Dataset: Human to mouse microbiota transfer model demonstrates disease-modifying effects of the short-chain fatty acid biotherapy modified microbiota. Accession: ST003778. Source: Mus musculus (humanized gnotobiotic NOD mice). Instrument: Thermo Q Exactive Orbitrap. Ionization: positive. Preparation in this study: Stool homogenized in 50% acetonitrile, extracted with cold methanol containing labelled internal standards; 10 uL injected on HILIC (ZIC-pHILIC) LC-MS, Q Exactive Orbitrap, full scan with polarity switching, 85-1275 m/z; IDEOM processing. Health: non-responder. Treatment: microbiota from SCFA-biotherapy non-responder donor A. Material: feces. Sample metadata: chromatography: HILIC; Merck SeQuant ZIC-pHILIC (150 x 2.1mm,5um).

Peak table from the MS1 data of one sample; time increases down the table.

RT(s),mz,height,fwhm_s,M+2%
604,193.0978,2.0e6,17,-
604,266.1754,1.6e6,32,-
604,255.0977,1.3e6,25,-
604,254.1504,1.3e6,28,-
604,305.1507,1.2e6,40,-
604,208.0612,1.2e6,34,-
605,209.0121,6.0e6,14,-
605,260.1330,4.8e6,20,-
605,304.1657,4.2e6,26,-
605,230.9939,1.3e6,12,-
605,430.3032,1.2e6,24,-
606,224.1140,4.2e6,24,-
607,137.0271,2.4e6,29,-
608,282.0968,2.6e6,27,-
608,565.1565,2.4e6,24,-
608,331.1502,2.1e6,92,-
608,319.1139,2.0e6,14,-
609,200.1287,3.7e6,16,-
609,195.0874,2.2e6,17,-
609,172.1085,2.1e6,11,-
609,199.1083,1.8e6,22,-
610,281.1116,5.9e6,20,-
610,260.1496,5.0e6,38,-
610,114.0664,4.2e6,15,-
610,358.1633,3.2e6,42,-
610,217.0907,2.4e6,19,-
611,337.1393,4.7e6,32,-
611,159.0282,2.2e6,14,-
611,256.1287,1.6e6,12,-
611,307.1288,1.5e6,38,-
611,454.1945,1.3e6,9,-
612,147.0655,1.8e6,73,-
612,169.0694,1.5e6,17,-
612,397.1619,1.5e6,43,-
612,401.1958,1.2e6,25,-
613,243.0980,3.5e6,21,-
613,364.1375,2.2e6,11,-
613,330.1540,2.2e6,30,-
613,250.0809,2.1e6,11,-
613,205.0713,1.4e6,21,-
614,231.0976,1.3e6,15,-
615,280.1044,1.3e6,48,-
615,202.0540,1.3e6,12,-
615,465.1967,1.3e6,5,-
615,423.1800,1.3e6,13,-
616,455.1892,6.2e6,11,-
616,274.0925,5.5e6,38,-
616,306.1556,2.4e6,37,-
616,226.1188,2.3e6,14,-
616,342.1185,1.6e6,41,-
616,424.2097,1.3e6,19,-
616,307.1655,1.3e6,38,-
616,387.1916,1.2e6,6,-
616,264.1452,1.2e6,14,-
617,276.2005,4.3e6,15,-
617,184.1084,1.4e6,8,-
617,233.0661,1.2e6,16,-
618,284.1366,2.8e6,13,-
618,151.0968,1.8e6,20,-
618,173.0806,1.6e6,32,-
618,413.1542,1.4e6,8,-
618,306.1816,1.3e6,22,-
619,218.0928,5.7e6,20,-
619,283.1286,3.7e6,33,-
619,178.0616,3.0e6,15,-
619,389.2036,2.5e6,19,-
619,264.0867,1.8e6,24,-
619,268.1546,1.6e6,19,-
619,350.1823,1.3e6,21,-
619,316.1520,1.3e6,11,-
619,208.0718,1.2e6,14,-
619,396.1289,1.2e6,43,-
620,223.0719,6.2e6,15,-
620,309.1445,4.0e6,20,-
620,239.1138,3.9e6,20,-
620,268.1042,1.5e6,25,-
620,181.0976,1.3e6,18,-
620,199.0718,1.3e6,15,-
621,325.1393,5.7e6,31,-
621,212.1039,4.0e6,15,-
621,300.1267,2.4e6,21,-
621,167.5995,2.1e6,16,-
621,238.0939,1.9e6,24,-
621,169.0614,1.6e6,14,-
622,398.1444,4.4e6,34,-
622,328.1245,3.3e6,14,-
622,218.0487,1.8e6,18,-
622,371.1816,1.7e6,38,-
622,115.0868,1.6e6,16,-
622,291.1195,1.5e6,15,-
622,206.0453,1.5e6,13,-
622,165.0762,1.2e6,14,-
622,353.1350,1.2e6,44,-
623,284.1616,1.2e6,12,-
624,160.5756,2.1e6,10,-
624,263.1325,2.0e6,34,-
624,358.1977,1.5e6,22,-
624,256.1502,1.4e6,6,-
624,159.0656,1.3e6,33,-
624,387.1897,1.2e6,7,-
625,232.1297,3.3e6,53,-
625,312.1080,2.8e6,44,-
625,155.0454,1.7e6,15,-
625,215.1394,1.5e6,23,-
625,392.1548,1.4e6,22,-
625,215.0925,1.2e6,51,-
626,346.1486,2.7e6,27,-
626,141.0735,2.3e6,12,-
626,391.1865,1.4e6,21,-
627,310.1407,4.7e6,18,-
627,323.1240,4.0e6,44,-
627,329.1472,2.9e6,17,-
627,294.0956,2.7e6,20,-
627,309.1071,2.4e6,35,-
627,305.1165,1.5e6,14,-
628,86.0965,5.4e6,8,-
628,375.2033,2.7e6,12,-
628,321.1061,2.0e6,19,-
628,180.0659,1.6e6,15,-
628,430.3027,1.5e6,23,-
628,321.1449,1.3e6,83,-
629,188.1034,3.7e6,29,-
629,219.1343,1.2e6,7,-
629,424.1819,1.2e6,40,-
630,132.0658,1.6e6,21,-
630,132.1192,1.3e6,7,-
631,258.1690,4.5e6,17,-
631,273.1179,3.1e6,27,-
631,197.0925,3.0e6,21,-
631,130.0501,2.6e6,24,-
631,304.1394,2.4e6,18,-
631,410.2020,1.9e6,15,-
631,92.1103,1.7e6,13,-
631,359.1446,1.4e6,6,-
631,356.1477,1.4e6,5,-
631,370.2074,1.3e6,15,-
631,334.1492,1.3e6,15,-
631,201.0764,1.2e6,73,-
632,467.2507,2.4e6,17,-
632,142.0864,1.8e6,20,-
632,358.1486,1.2e6,9,-
632,318.1678,3.0e6,24,-
632,401.1670,1.7e6,21,-
632,480.2825,1.6e6,13,-
632,189.1238,1.3e6,19,-
632,371.1594,1.2e6,13,-
633,322.1402,5.6e6,22,-
633,236.1031,3.9e6,16,-
633,341.1705,3.3e6,18,-
633,515.3309,2.7e6,20,-
633,456.2085,2.6e6,13,-
633,332.1337,2.5e6,123,-
633,165.1027,2.0e6,18,-
633,294.1340,1.8e6,17,-
633,335.1450,1.7e6,70,-
633,326.1835,1.3e6,15,-
633,358.1119,1.2e6,33,-
634,324.1293,4.5e6,65,-
634,370.1623,4.0e6,14,-
634,213.0772,3.6e6,24,-
634,210.0877,3.2e6,27,-
634,303.1554,2.3e6,20,-
634,353.1715,1.8e6,65,-
634,483.2477,1.4e6,12,-
634,141.0231,1.3e6,19,-
635,146.0814,3.2e6,21,-
635,223.1083,2.5e6,36,-
635,325.1129,1.8e6,13,-
636,345.2501,3.4e6,22,-
636,291.1337,2.1e6,11,-
636,271.1411,1.6e6,16,-
636,479.2045,1.3e6,14,-
636,350.1815,1.3e6,25,-
637,142.0634,4.3e6,14,-
637,355.2231,2.2e6,14,-
637,420.1970,2.2e6,23,-
637,220.0829,1.5e6,27,-
637,164.0709,1.5e6,12,-
637,354.2067,1.4e6,25,-
637,179.0820,1.4e6,26,-
637,318.1181,1.3e6,121,-
637,173.1291,1.3e6,5,-
637,241.1551,1.3e6,27,-
637,258.6705,1.3e6,17,-
637,328.1025,1.2e6,14,-
638,348.1777,5.5e6,22,-
638,245.1131,5.3e6,35,-
638,231.0976,2.4e6,15,-
638,156.0771,1.9e6,24,-
638,692.3827,1.6e6,14,-
638,415.1410,1.2e6,20,-
639,192.1388,6.3e6,54,-
639,308.1351,4.7e6,29,-
639,141.0827,3.8e6,15,-
639,141.0512,3.4e6,12,-
639,95.0605,2.2e6,11,-
639,175.1082,2.1e6,17,-
639,222.1130,1.7e6,27,-
639,242.1391,1.5e6,24,-
639,203.0557,1.3e6,10,-
